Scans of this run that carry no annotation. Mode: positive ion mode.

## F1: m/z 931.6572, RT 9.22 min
* 929.681 -> 911,
* 929.601 -> 485,
* 929.306 -> 852,
* 927.736 -> 543,
* 927.650 -> 999,
* 927.595 -> 793,
* 878.581 -> 441,
* 877.566 -> 455,
* 865.403 -> 543,
* 852.099 -> 441,
* 850.564 -> 441,
* 848.567 -> 793,
* 671.425 -> 470,
* 648.990 -> 455,
* 618.475 -> 485,
* 309.281 -> 441,
* 248.000 -> 500,
* 215.128 -> 955

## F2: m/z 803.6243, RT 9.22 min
* 803.622 -> 999,
* 802.048 -> 120,
* 801.553 -> 176,
* 801.021 -> 129,
* 800.534 -> 255,
* 800.184 -> 53,
* 800.037 -> 150,
* 799.524 -> 117,
* 779.445 -> 41,
* 737.482 -> 40,
* 723.501 -> 43,
* 701.462 -> 44,
* 310.279 -> 48,
* 309.280 -> 132,
* 307.266 -> 56,
* 178.109 -> 41,
* 175.138 -> 42,
* 147.080 -> 39

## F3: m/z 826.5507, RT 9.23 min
* 826.552 -> 999,
* 824.582 -> 116,
* 824.044 -> 221,
* 823.620 -> 145,
* 823.537 -> 295,
* 823.053 -> 142,
* 794.517 -> 97,
* 657.449 -> 87,
* 571.384 -> 111,
* 525.291 -> 87,
* 471.345 -> 97,
* 463.277 -> 87,
* 435.204 -> 84,
* 309.281 -> 108,
* 271.156 -> 161,
* 227.132 -> 95,
* 199.200 -> 87,
* 89.060 -> 129

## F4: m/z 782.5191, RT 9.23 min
* 782.518 -> 999,
* 780.623 -> 245,
* 780.539 -> 245,
* 780.011 -> 214,
* 779.579 -> 224,
* 779.540 -> 199,
* 778.994 -> 280,
* 778.544 -> 352,
* 778.509 -> 301,
* 609.384 -> 234,
* 608.553 -> 194,
* 497.312 -> 209,
* 325.269 -> 189,
* 309.276 -> 199,
* 307.259 -> 255,
* 233.178 -> 260,
* 183.209 -> 275,
* 133.085 -> 280

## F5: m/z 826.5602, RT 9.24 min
* 824.553 -> 843,
* 824.024 -> 274,
* 823.606 -> 962,
* 823.546 -> 999,
* 823.069 -> 518,
* 822.854 -> 274,
* 822.553 -> 481,
* 822.280 -> 303,
* 747.010 -> 540,
* 746.493 -> 555,
* 505.362 -> 252,
* 311.282 -> 348,
* 309.312 -> 385,
* 309.277 -> 755,
* 283.263 -> 274,
* 281.178 -> 281,
* 199.133 -> 962,
* 163.159 -> 252

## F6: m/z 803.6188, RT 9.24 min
* 803.624 -> 999,
* 802.016 -> 39,
* 801.595 -> 248,
* 801.542 -> 180,
* 801.431 -> 45,
* 801.023 -> 71,
* 800.532 -> 107,
* 800.066 -> 39,
* 799.520 -> 70,
* 724.990 -> 41,
* 505.057 -> 39,
* 323.253 -> 64,
* 321.249 -> 59,
* 309.274 -> 44,
* 298.136 -> 41,
* 233.151 -> 39,
* 133.082 -> 46,
* 124.088 -> 38

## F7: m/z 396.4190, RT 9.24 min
* 396.419 -> 999,
* 394.233 -> 162,
* 394.166 -> 90,
* 382.407 -> 70,
* 377.047 -> 84,
* 314.281 -> 75,
* 294.161 -> 70,
* 227.189 -> 67,
* 221.131 -> 67,
* 173.122 -> 70,
* 159.115 -> 162,
* 157.099 -> 96,
* 145.099 -> 87,
* 135.111 -> 70,
* 110.107 -> 72,
* 107.970 -> 93,
* 93.081 -> 96,
* 87.046 -> 78

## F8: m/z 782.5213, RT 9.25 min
* 782.523 -> 999,
* 781.012 -> 145,
* 780.549 -> 117,
* 780.488 -> 125,
* 780.034 -> 94,
* 780.004 -> 82,
* 779.537 -> 150,
* 779.022 -> 101,
* 778.514 -> 187,
* 695.961 -> 119,
* 493.667 -> 101,
* 312.298 -> 92,
* 307.270 -> 99,
* 299.294 -> 171,
* 283.262 -> 112,
* 241.253 -> 85,
* 117.092 -> 188,
* 101.103 -> 77

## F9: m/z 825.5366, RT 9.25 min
* 825.543 -> 999,
* 824.017 -> 264,
* 823.548 -> 654,
* 823.044 -> 467,
* 822.564 -> 477,
* 822.042 -> 345,
* 821.889 -> 249,
* 821.618 -> 314,
* 821.557 -> 340,
* 738.503 -> 198,
* 737.986 -> 208,
* 644.930 -> 208,
* 325.277 -> 441,
* 311.295 -> 304,
* 309.279 -> 385,
* 283.255 -> 249,
* 179.071 -> 284,
* 133.087 -> 279

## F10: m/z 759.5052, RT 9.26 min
* 759.510 -> 999,
* 757.997 -> 275,
* 757.535 -> 663,
* 757.062 -> 327,
* 757.023 -> 345,
* 756.532 -> 532,
* 756.002 -> 453,
* 755.488 -> 187,
* 504.310 -> 205,
* 441.811 -> 173,
* 408.272 -> 163,
* 297.118 -> 168,
* 279.068 -> 163,
* 171.139 -> 154,
* 141.130 -> 154,
* 133.082 -> 168,
* 117.091 -> 154,
* 101.081 -> 154

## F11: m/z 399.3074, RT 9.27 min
* 399.305 -> 999,
* 397.417 -> 158,
* 397.347 -> 89,
* 397.291 -> 106,
* 397.180 -> 37,
* 397.134 -> 43,
* 394.262 -> 63,
* 382.374 -> 43,
* 306.978 -> 48,
* 261.120 -> 48,
* 251.103 -> 43,
* 246.919 -> 41,
* 203.112 -> 63,
* 197.059 -> 65,
* 183.063 -> 41,
* 182.053 -> 61,
* 181.949 -> 54,
* 179.111 -> 78

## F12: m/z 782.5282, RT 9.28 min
* 782.519 -> 999,
* 780.560 -> 356,
* 780.042 -> 241,
* 779.681 -> 101,
* 779.580 -> 426,
* 779.531 -> 198,
* 779.479 -> 174,
* 779.019 -> 171,
* 752.811 -> 97,
* 752.484 -> 101,
* 727.550 -> 131,
* 367.221 -> 104,
* 323.250 -> 116,
* 311.296 -> 189,
* 310.275 -> 158,
* 309.279 -> 317,
* 299.294 -> 180,
* 175.132 -> 125
